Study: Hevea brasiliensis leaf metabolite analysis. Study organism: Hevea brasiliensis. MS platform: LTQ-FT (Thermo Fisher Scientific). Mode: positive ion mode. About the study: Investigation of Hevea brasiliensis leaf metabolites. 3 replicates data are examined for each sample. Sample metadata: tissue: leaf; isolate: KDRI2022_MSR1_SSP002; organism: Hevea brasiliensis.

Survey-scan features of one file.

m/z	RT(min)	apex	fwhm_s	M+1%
751.191	18.56	9.0e3	13	-
382.029	18.56	4.8e3	30	-
309.004	18.56	4.8e3	22	-
213.018	18.59	3.2e3	30	-
821.391	18.59	2.7e3	44	-
304.641	18.66	7.5e3	8	-
379.039	18.73	2.2e4	12	-
814.989	18.73	1.5e4	50	-
553.261	18.73	1.2e4	129	-
381.036	18.73	8.2e3	24	-
304.635	18.73	8.0e3	10	-
470.357	18.73	6.3e3	24	-
415.055	18.73	4.7e3	8	-
266.233	18.73	4.6e3	20	-
553.930	18.73	4.2e3	30	-
415.198	18.73	4.1e3	26	-
405.450	18.73	4.0e3	20	-
324.207	18.73	2.9e3	37	-
832.397	18.73	2.8e3	19	-
405.214	18.73	2.7e3	67	-
271.188	18.77	1.5e4	16	-
311.995	18.77	1.3e4	20	-
626.279	18.77	4.2e3	16	-
820.980	18.77	3.2e3	44	-
304.634	18.80	7.1e3	26	-
379.038	18.83	1.8e4	14	-
620.255	18.83	2.9e3	10	-
506.187	18.86	6.8e3	8	-
625.211	18.86	6.2e3	10	-
309.004	18.90	6.1e3	24	-
311.001	18.90	4.1e3	14	-
405.455	18.90	3.2e3	25	-
641.271	18.90	2.7e3	132	-
551.352	19.00	4.0e3	17	-
818.984	19.03	1.1e4	61	-
631.263	19.03	8.1e3	48	-
304.634	19.03	7.7e3	13	-
405.208	19.03	7.3e3	53	-
305.136	19.03	5.6e3	49	-
815.993	19.03	4.9e3	48	-
405.447	19.03	4.8e3	37	-
814.945	19.03	4.0e3	43	-
391.284	19.03	3.1e3	21	-
312.998	19.03	3.1e3	17	-
266.233	19.10	5.1e3	8	-
821.391	19.14	5.6e3	17	-
818.968	19.14	3.1e3	23	-
382.029	19.17	4.2e3	31	-
814.973	19.17	3.5e3	21	-
469.354	19.21	1.6e4	41	40
812.421	19.21	4.5e3	29	-
816.970	19.21	4.1e3	45	-
415.449	19.21	3.6e3	14	-
379.039	19.24	2.1e4	25	-
311.995	19.24	1.3e4	37	-
811.905	19.24	7.8e3	8	-
304.634	19.24	7.7e3	14	-
309.004	19.24	6.7e3	23	-
405.459	19.24	6.0e3	16	-
266.233	19.24	4.7e3	8	-
415.198	19.24	4.5e3	21	-
595.144	19.27	5.2e3	10	-
271.186	19.27	3.6e3	33	-
541.281	19.34	3.5e3	25	-
236.184	19.45	1.3e4	31	-
309.004	19.45	5.4e3	8	-
271.188	19.48	1.2e4	21	22
304.641	19.48	9.2e3	49	-
381.036	19.48	8.8e3	63	-
304.634	19.48	7.9e3	16	-
491.336	19.48	5.8e3	24	-
553.930	19.48	5.6e3	17	-
470.357	19.48	5.5e3	15	-
261.131	19.52	4.3e3	8	-
627.299	19.55	6.3e3	10	-
405.447	19.59	3.5e3	24	-
608.275	19.62	3.3e3	12	-
296.971	19.69	2.7e3	30	-
571.164	19.72	1.4e4	10	-
541.281	19.72	4.5e3	30	-
415.198	19.78	2.8e3	16	-
812.992	19.82	6.8e3	16	-
491.116	19.82	4.7e3	20	-
553.930	19.82	4.0e3	34	-
821.893	19.82	3.6e3	137	-
272.191	19.82	3.1e3	24	-
818.915	19.82	2.9e3	63	-
819.987	19.82	2.8e3	38	-
405.207	19.85	4.9e3	22	-
371.168	19.85	3.1e3	10	-
229.141	19.85	3.0e3	14	-
304.634	19.89	9.1e3	40	58
570.326	19.89	5.8e3	10	-
433.146	19.89	5.1e3	6	-
553.254	19.89	3.1e3	10	-
379.039	19.92	2.3e4	28	-
469.354	19.92	2.1e4	59	-
271.188	19.92	1.7e4	40	-
553.262	19.92	1.2e4	28	91
304.641	19.92	1.1e4	26	-
540.947	19.92	7.5e3	55	-
491.336	19.92	7.1e3	16	-
405.196	19.92	5.9e3	48	-
465.194	19.92	5.9e3	6	-
266.233	19.92	5.1e3	28	-
608.267	19.92	5.1e3	22	-
379.029	19.92	4.9e3	120	-
404.153	19.92	4.7e3	8	-
415.449	19.92	4.3e3	14	-
579.270	19.92	4.1e3	63	-
821.362	19.92	3.3e3	106	-
491.116	19.95	1.9e4	12	27
1126.689	19.95	4.7e3	67	-
491.100	19.95	3.0e3	16	-
832.397	19.95	2.7e3	54	-
486.161	19.99	1.7e4	14	25
469.134	19.99	9.2e3	14	-
545.232	19.99	7.4e3	8	-
843.456	19.99	6.6e3	14	36
284.111	20.02	2.2e4	12	-
279.155	20.02	9.6e3	12	-
284.105	20.02	7.3e3	12	-
352.098	20.02	7.1e3	12	-
470.357	20.02	6.2e3	36	-
284.108	20.02	6.0e3	12	-
414.069	20.02	5.8e3	10	-
607.203	20.02	4.8e3	10	-
212.081	20.05	5.2e3	10	-
818.413	20.05	4.0e3	34	-
510.195	20.05	2.7e3	16	-
1124.649	20.09	5.8e3	273	33
272.191	20.09	2.9e3	22	-
383.095	20.12	1.5e4	8	-
378.140	20.16	8.5e3	8	-
383.085	20.16	3.2e3	8	-
608.275	20.19	2.7e3	71	-
249.206	20.22	6.5e3	32	-
811.907	20.22	5.4e3	16	-
203.096	20.22	2.9e3	32	-
382.029	20.25	5.4e3	20	-
304.641	20.29	1.0e4	28	-
817.990	20.29	5.3e3	37	-
470.357	20.29	4.9e3	8	-
378.176	20.29	4.0e3	24	-
818.916	20.29	3.1e3	20	-
304.635	20.32	7.0e3	8	52
266.233	20.32	3.6e3	14	-
311.001	20.32	3.6e3	8	-
415.448	20.32	3.5e3	32	-
386.200	20.39	3.1e3	12	-
309.004	20.43	4.8e3	26	-
391.158	20.46	2.1e4	10	-
383.131	20.46	1.4e4	8	-
553.261	20.49	1.1e4	49	-
304.634	20.49	8.9e3	26	-
415.198	20.49	6.7e3	24	-
236.182	20.49	6.3e3	24	-
305.136	20.49	6.1e3	41	-
305.142	20.49	6.1e3	53	-
405.459	20.49	6.0e3	22	-
612.209	20.49	5.9e3	28	-
631.263	20.49	5.9e3	20	58
391.147	20.49	5.7e3	10	-
405.208	20.49	5.7e3	14	-
405.447	20.49	4.9e3	45	-
570.827	20.49	4.5e3	43	-
816.942	20.49	4.4e3	49	-
391.155	20.49	3.6e3	12	-
381.026	20.49	2.8e3	29	-
819.987	20.49	2.7e3	25	-
469.354	20.53	1.9e4	61	27
816.987	20.53	1.5e4	91	-
548.213	20.59	3.6e3	10	-
595.145	20.73	6.3e3	12	-
379.039	20.77	1.9e4	32	-
271.189	20.80	1.2e4	13	-
470.357	20.80	5.2e3	24	-
415.198	20.80	4.4e3	18	-
415.449	20.80	4.0e3	14	-
391.284	20.80	2.8e3	28	-
203.096	20.80	2.8e3	14	-
631.263	20.83	6.6e3	55	-
311.001	20.83	4.8e3	40	-
305.144	20.83	4.1e3	8	-
405.447	20.83	3.6e3	21	-
249.206	20.87	7.7e3	19	-
271.188	20.90	1.4e4	20	-
743.033	20.90	2.9e3	18	-
413.142	20.93	2.2e4	12	-
595.250	20.93	1.0e4	8	-
408.187	20.93	9.3e3	6	-
413.131	20.93	4.7e3	10	-
205.098	20.93	4.2e3	10	-
266.233	20.93	4.1e3	20	-
818.412	20.93	3.5e3	34	56
205.094	20.95	1.4e4	10	-
205.096	20.95	1.3e4	10	-
304.641	20.95	1.0e4	34	51
561.840	20.95	3.9e3	199	-
413.138	20.95	3.5e3	10	-
